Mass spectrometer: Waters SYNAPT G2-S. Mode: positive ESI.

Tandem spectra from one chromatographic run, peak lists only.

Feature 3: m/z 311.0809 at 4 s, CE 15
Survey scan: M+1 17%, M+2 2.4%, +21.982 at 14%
279.842|31
268.911|23
250.898|65
246.927|12
246.897|15
245.893|11
229.878|10
227.885|21
224.842|9
212.874|22
211.874|32
211.868|10
210.886|10
210.873|54
209.873|100
209.866|13
204.833|9
202.828|15
190.874|8
176.886|8
156.077|16
127.864|8

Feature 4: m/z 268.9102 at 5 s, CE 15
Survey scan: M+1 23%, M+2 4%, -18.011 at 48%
247.905|20
232.900|21
231.984|23
231.894|51
227.180|19
212.887|24
210.883|73
209.872|100
206.909|19
206.903|52
206.052|22
198.933|29
192.867|35
187.883|51
187.853|28
182.935|22
168.925|23
144.903|20
139.885|50
138.912|24
132.906|28
122.954|29

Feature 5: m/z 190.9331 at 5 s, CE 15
186.939|13
175.040|19
172.883|13
170.911|11
168.926|13
167.128|16
152.914|11
152.901|23
150.912|49
135.045|30
134.902|10
134.003|16
133.908|11
132.904|100
130.907|14
124.952|11
107.049|79
104.957|10

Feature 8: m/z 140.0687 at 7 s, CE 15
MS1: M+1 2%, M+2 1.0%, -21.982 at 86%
124.338|100
108.770|71

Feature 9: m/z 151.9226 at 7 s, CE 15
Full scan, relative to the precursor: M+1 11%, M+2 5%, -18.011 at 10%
114.887|100

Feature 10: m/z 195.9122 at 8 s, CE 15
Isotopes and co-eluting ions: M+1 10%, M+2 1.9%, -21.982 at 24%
181.133|100
178.965|33
169.934|85
169.889|29
156.963|94
150.918|35
149.909|46
142.906|33
138.949|65
137.117|31
136.893|33
136.047|92
134.895|38
132.903|33
116.930|29

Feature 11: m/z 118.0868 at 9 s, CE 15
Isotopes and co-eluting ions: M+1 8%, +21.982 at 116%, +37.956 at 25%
118.085|100
113.934|61

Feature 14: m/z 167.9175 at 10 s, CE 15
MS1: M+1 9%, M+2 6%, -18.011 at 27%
152.085|61
144.079|85
134.977|42
134.005|61
133.150|57
122.957|85
121.999|100
121.946|58
121.940|47
120.952|55
111.139|97

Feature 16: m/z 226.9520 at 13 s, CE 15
208.942|8
203.830|8
200.060|15
194.906|11
189.008|10
188.878|20
185.924|9
168.921|17
167.917|34
164.902|9
163.920|17
158.884|8
156.891|48
154.055|11
150.913|17
149.908|48
133.901|10
133.160|8
132.905|100
125.134|12
112.901|10
110.956|8

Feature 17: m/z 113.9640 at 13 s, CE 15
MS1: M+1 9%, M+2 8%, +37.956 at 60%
101.896|100

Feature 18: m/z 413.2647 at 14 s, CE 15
413.268|100
363.769|30
354.777|32
348.857|30
339.765|34
338.828|41
334.788|46
332.826|41
322.816|35
319.342|63
283.821|43
267.849|34
266.793|38
262.808|33
258.827|72
251.807|35
234.928|39
223.841|30
212.855|33
209.868|33
208.951|30
188.860|39

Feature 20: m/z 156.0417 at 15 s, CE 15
127.135|59
122.951|100
119.109|40
118.957|41
118.129|46
117.966|38
102.138|100

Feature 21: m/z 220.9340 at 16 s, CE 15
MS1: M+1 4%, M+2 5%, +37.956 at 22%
178.909|83
176.985|36
168.925|29
153.136|39
152.915|41
151.923|61
150.916|25
148.920|25
148.914|32
148.909|47
141.938|42
138.914|32
134.919|25
134.914|25
134.903|31
133.958|74
133.910|100
133.041|36
132.908|38
132.901|95
131.897|34
128.927|33

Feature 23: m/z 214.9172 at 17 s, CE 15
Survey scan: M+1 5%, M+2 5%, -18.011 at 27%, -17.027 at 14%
202.071|28
196.914|33
176.050|31
156.893|39
155.059|43
150.898|31
147.117|33
134.911|39
132.906|100
130.928|72
128.064|48
124.916|56

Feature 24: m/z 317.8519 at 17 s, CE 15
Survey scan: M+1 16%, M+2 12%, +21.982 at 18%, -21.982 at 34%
312.807|69
285.840|37
282.851|59
281.857|39
272.879|45
265.871|59
260.869|100
259.899|65
255.823|59
235.106|43
233.844|41
216.885|76
216.821|41
214.832|45
210.844|37
198.939|33
192.902|65
190.070|61
172.861|71
171.853|39
158.010|36
133.857|39

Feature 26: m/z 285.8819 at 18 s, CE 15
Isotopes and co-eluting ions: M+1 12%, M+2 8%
271.793|5
250.902|10
245.895|6
233.100|6
230.875|8
227.887|16
227.880|28
215.888|7
213.877|6
211.923|5
210.882|7
210.877|6
210.870|6
209.892|5
209.878|23
209.872|100
208.885|9
201.857|5
196.853|5
194.876|7
189.859|5
174.878|5

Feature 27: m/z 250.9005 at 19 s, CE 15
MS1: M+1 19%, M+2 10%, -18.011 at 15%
241.167|26
235.030|62
225.944|30
218.908|33
199.929|30
192.161|24
184.930|35
184.890|28
179.916|49
177.090|32
169.930|23
167.917|34
150.913|100
150.055|29
149.908|89
148.911|24
140.915|26
135.943|46
135.874|22
133.910|34
132.903|48
128.883|28

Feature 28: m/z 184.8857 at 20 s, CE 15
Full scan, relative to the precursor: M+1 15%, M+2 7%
172.849|41
167.919|100
156.070|64
140.967|59
132.904|46
122.959|69

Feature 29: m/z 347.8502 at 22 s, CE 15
345.750|17
325.819|17
309.795|18
291.781|20
290.845|17
288.850|26
287.851|22
284.864|16
278.852|18
270.842|16
267.849|31
266.833|34
261.870|20
259.900|18
259.839|30
252.834|17
248.829|49
238.914|30
205.834|22
204.839|32
204.833|100
159.009|16

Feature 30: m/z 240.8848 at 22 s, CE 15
196.961|21
189.867|19
187.065|46
180.925|43
172.860|100
167.918|40
162.912|29
160.916|49
156.890|25
156.864|21
150.916|60
143.860|21
134.061|39
124.944|21

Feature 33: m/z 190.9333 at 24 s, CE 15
176.111|21
152.904|11
150.916|24
135.901|16
134.904|10
134.894|31
132.904|100
124.919|41
123.957|22
115.015|14
107.050|50
105.067|21

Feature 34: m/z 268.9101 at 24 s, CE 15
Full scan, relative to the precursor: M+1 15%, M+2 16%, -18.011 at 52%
265.186|25
228.894|36
224.912|59
222.821|24
212.868|32
211.903|30
210.877|59
209.875|64
208.903|30
206.918|25
202.777|23
192.869|100
191.867|32
189.871|31
183.864|35
173.859|26
171.860|26
162.912|60
157.102|24
155.861|27
140.956|30
140.893|27

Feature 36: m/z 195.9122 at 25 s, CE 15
178.078|21
156.979|19
140.963|13
132.904|14
122.945|17
120.953|100

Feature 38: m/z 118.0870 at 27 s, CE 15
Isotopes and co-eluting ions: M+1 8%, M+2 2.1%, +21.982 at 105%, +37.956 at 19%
118.086|100
112.983|30
100.813|40

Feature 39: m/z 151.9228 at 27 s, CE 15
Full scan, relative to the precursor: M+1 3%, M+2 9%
143.995|43
138.962|48
116.929|67
112.472|100

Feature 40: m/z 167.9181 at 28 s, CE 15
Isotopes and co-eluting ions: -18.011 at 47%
141.070|89
134.938|54
122.958|100
122.080|71
116.936|80
113.963|54

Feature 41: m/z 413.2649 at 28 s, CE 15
380.781|68
370.091|36
353.803|50
339.829|100
337.757|39
331.807|36
325.776|38
305.750|64
304.757|55
302.845|33
279.832|41
269.224|65
267.845|45
264.798|70
256.845|58
249.834|42
241.850|35
235.838|36
211.850|56
195.881|35
112.923|36
108.043|39

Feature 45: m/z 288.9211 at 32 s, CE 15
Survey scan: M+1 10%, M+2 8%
254.873|66
252.869|36
251.897|45
247.877|100
244.863|62
244.837|52
242.892|66
229.904|62
214.839|53
212.874|52
212.868|57
211.883|62
210.882|52
209.875|56
207.879|59
186.913|83
170.104|57
167.918|47
149.892|40
140.088|50
128.870|81
113.944|57

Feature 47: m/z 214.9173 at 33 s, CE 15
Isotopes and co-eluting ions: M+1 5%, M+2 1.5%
205.929|26
189.150|31
168.927|100
167.881|31
165.906|20
155.859|21
153.042|26
146.081|26
137.149|47
136.906|34
132.905|50
122.953|41
117.036|23
115.053|43
114.914|30

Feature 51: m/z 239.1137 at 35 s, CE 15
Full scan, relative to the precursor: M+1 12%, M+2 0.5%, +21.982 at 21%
193.105|100
178.101|45
173.878|38
172.862|24
171.920|19
166.097|66
165.091|20
154.079|25
154.071|29
148.088|18
148.062|20
134.901|16
134.893|21
134.073|19
133.905|21
133.079|20
133.075|22
132.901|19
122.080|21
122.071|36
121.076|62
108.967|20

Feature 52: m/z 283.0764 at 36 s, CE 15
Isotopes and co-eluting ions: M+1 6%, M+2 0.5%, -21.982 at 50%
250.899|29
244.278|18
236.802|14
228.897|16
220.863|17
218.872|15
209.875|100
209.868|47
208.907|12
206.839|17
192.876|13
187.824|19
180.924|23
180.098|21
176.857|18
174.878|12
172.866|15
163.067|12
137.895|13
124.992|20
114.880|15
113.965|15

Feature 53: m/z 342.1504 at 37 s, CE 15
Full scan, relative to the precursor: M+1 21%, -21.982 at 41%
332.955|9
295.012|8
284.082|10
283.934|6
283.077|7
256.068|53
255.084|6
245.959|8
218.925|14
210.125|8
207.050|23
207.045|7
193.843|6
193.034|23
191.077|100
186.913|7
177.061|31
168.021|7
157.050|7
155.912|8
132.005|10
127.042|6

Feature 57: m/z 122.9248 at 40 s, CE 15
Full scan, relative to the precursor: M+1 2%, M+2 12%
123.052|100

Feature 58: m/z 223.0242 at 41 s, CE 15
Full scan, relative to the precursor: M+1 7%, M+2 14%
124.510|44
121.913|100
104.107|38

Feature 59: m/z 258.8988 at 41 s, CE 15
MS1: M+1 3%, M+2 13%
214.109|6
202.890|14
198.971|6
186.913|11
185.982|37
184.076|12
164.930|11
164.926|5
142.948|8
129.106|18
127.006|6
125.000|100
121.075|8
104.105|33

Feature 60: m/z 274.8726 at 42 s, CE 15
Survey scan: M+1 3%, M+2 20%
258.994|31
256.978|57
218.863|25
218.856|18
214.001|40
201.934|44
201.928|24
196.953|21
180.903|100
171.037|30
158.967|63
142.949|44
134.057|36
120.007|27
112.896|46
112.074|57

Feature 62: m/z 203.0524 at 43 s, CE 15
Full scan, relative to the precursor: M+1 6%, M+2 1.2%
197.951|41
184.237|34
174.913|55
149.860|29
149.040|38
148.837|42
146.982|43
140.039|39
138.055|30
135.033|100
134.047|34
129.016|44
127.929|32
127.051|29
117.949|43
114.979|30
112.985|38
110.997|38
109.886|45
108.084|29
105.082|43
102.010|30

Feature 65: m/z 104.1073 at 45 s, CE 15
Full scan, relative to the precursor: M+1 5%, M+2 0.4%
104.316|7
104.107|100

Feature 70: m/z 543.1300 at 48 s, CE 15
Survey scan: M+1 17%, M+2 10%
543.130|100
320.807|1
180.904|1

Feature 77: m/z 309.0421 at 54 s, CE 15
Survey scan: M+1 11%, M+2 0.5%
274.032|6
251.121|7
250.809|5
243.999|6
209.009|5
208.063|10
208.041|6
202.108|10
181.009|100
178.101|12
176.066|18
167.017|9
166.033|9
161.073|6
148.006|5
143.060|10
140.016|66
138.091|5
133.025|5
130.068|6
126.092|9
120.994|11

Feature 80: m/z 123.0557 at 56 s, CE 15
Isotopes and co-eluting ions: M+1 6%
123.056|100
118.880|2
117.151|1
113.949|2
111.845|4
110.943|2
108.939|1
108.922|1
107.923|1
106.030|7
104.873|2
100.849|3
99.998|1

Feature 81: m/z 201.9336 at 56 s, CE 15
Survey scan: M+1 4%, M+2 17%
187.193|40
130.910|33
116.073|100
111.093|62
108.982|47
104.998|37
101.021|64

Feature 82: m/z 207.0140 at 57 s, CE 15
112.672|68
108.168|100

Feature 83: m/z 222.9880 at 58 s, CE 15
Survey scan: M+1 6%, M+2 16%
222.991|35
199.108|22
190.096|19
149.108|100
141.064|16
136.099|23
136.061|15
100.078|27

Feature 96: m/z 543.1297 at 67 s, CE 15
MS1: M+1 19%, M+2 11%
543.129|100
440.414|8
433.965|9
427.910|8
424.207|10
423.972|11
408.004|9
374.719|9
367.825|9
362.988|8
330.050|9
298.870|8
298.823|8
291.933|8
276.986|9
272.913|10
245.915|8
224.099|8
158.913|8
136.062|32
126.057|18
112.982|10

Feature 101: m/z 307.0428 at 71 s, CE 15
264.122|49
232.073|45
219.110|45
217.123|69
206.822|55
184.088|46
171.954|53
152.908|62
145.050|43
144.084|87
142.035|47
139.032|53
132.086|98
132.078|44
128.062|62
125.070|43
120.081|100
116.018|43
115.055|58
113.037|45
106.063|46
103.055|52

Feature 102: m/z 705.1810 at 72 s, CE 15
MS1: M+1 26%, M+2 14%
705.174|100
658.560|12
608.014|12
586.031|12
471.998|23
434.894|13
431.889|12
430.982|12
401.992|14
392.031|19
374.024|20
371.037|13
360.045|12
337.924|15
334.128|12
331.121|16
307.906|12
288.938|13
273.020|12
205.983|12
164.931|20
136.059|12

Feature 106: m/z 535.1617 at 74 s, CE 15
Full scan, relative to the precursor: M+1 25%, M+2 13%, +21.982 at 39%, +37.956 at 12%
493.172|7
492.175|25
492.163|5
491.172|100
401.989|6
362.130|23
288.044|6
256.080|7
256.073|27
231.044|13
230.093|9
219.080|7
218.078|39
217.071|15
186.106|29
185.098|20
177.032|9
159.002|6
149.040|6
130.051|6
127.033|27
126.026|11

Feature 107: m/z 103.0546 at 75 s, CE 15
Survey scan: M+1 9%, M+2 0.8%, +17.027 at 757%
102.050|100

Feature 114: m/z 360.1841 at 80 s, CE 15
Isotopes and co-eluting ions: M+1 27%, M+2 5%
360.182|4
301.110|7
284.085|6
252.109|7
251.107|9
251.100|4
250.096|5
229.997|4
215.867|6
175.089|4
175.083|5
158.084|8
158.061|4
157.078|5
152.058|100
146.064|14
135.030|54
130.066|9
127.032|9
113.106|4
110.038|10
110.034|7

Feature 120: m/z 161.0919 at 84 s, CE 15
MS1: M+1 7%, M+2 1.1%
146.061|38
137.059|60
133.061|75
123.047|35
120.084|25
119.049|100
107.037|36
104.958|51
103.041|44
101.079|29
100.077|78

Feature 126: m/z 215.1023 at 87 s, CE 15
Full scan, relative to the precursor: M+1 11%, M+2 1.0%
200.072|27
198.962|29
198.128|35
198.015|40
197.122|69
181.008|29
176.092|24
175.010|59
175.006|100
171.091|96
169.204|30
155.963|93
147.994|35
146.061|38
141.070|32
124.063|35
123.090|88
121.979|29
117.059|24
116.049|34
113.940|30

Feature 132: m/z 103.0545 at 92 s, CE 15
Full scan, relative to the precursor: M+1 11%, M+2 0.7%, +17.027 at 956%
103.055|100

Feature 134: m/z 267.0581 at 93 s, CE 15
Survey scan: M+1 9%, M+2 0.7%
264.102|29
263.252|50
237.270|54
230.921|46
202.970|39
192.013|29
191.976|49
174.020|100
166.993|45
166.052|46
159.004|38
157.996|40
139.029|33
137.045|41
137.016|29
134.914|51
134.893|34
132.869|37
123.081|31
121.965|35
118.919|45
103.055|29

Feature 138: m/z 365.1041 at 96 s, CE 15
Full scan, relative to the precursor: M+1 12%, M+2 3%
365.105|100
352.181|9
321.039|13
305.082|12
290.998|10
288.043|10
262.063|9
236.994|11
196.931|8
189.042|15
180.976|9
179.079|8
176.070|11
174.986|11
170.047|10
162.055|10
152.061|12
152.057|19
150.093|11
135.033|9
112.113|12
112.037|8

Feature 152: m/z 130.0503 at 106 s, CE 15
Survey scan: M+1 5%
126.945|65
121.867|58
121.862|100
118.837|65
113.875|48
111.890|40
110.884|91
108.895|44
108.883|71
103.130|54
101.851|43

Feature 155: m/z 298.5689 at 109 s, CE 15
286.796|44
282.289|37
257.076|93
251.129|28
245.056|35
235.018|41
211.068|100
193.107|35
186.020|31
179.114|37
166.098|28
162.019|44
156.067|37
154.050|49
146.974|35
142.051|73
140.018|53
130.050|35
128.032|34
121.077|56
109.079|64
109.075|39

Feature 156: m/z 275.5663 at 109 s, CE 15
260.965|3
243.246|4
219.063|4
201.046|100
188.981|4
183.036|4
173.054|9
173.048|4
171.035|5
154.084|3
154.077|3
150.913|4
143.047|7
142.032|5
140.015|4
128.067|5
125.015|4

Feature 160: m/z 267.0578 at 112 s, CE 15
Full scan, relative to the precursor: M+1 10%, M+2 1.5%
263.011|36
231.048|70
231.042|45
206.152|26
199.073|28
187.047|60
185.181|26
185.035|38
177.978|26
170.110|25
165.080|33
165.066|32
153.064|40
149.907|26
144.012|51
137.047|48
135.020|27
130.969|28
129.067|32
123.077|55
123.057|29
122.070|100

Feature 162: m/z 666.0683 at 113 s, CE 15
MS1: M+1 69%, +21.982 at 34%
362.010|74
361.001|29
359.992|48
320.950|29
317.016|26
299.986|26
299.000|32
292.955|47
289.018|46
288.063|100
286.978|32
284.031|32
260.985|26
258.985|26
252.995|27
231.043|96
229.979|33
227.998|26
223.014|29
182.015|35
172.959|64
154.018|36
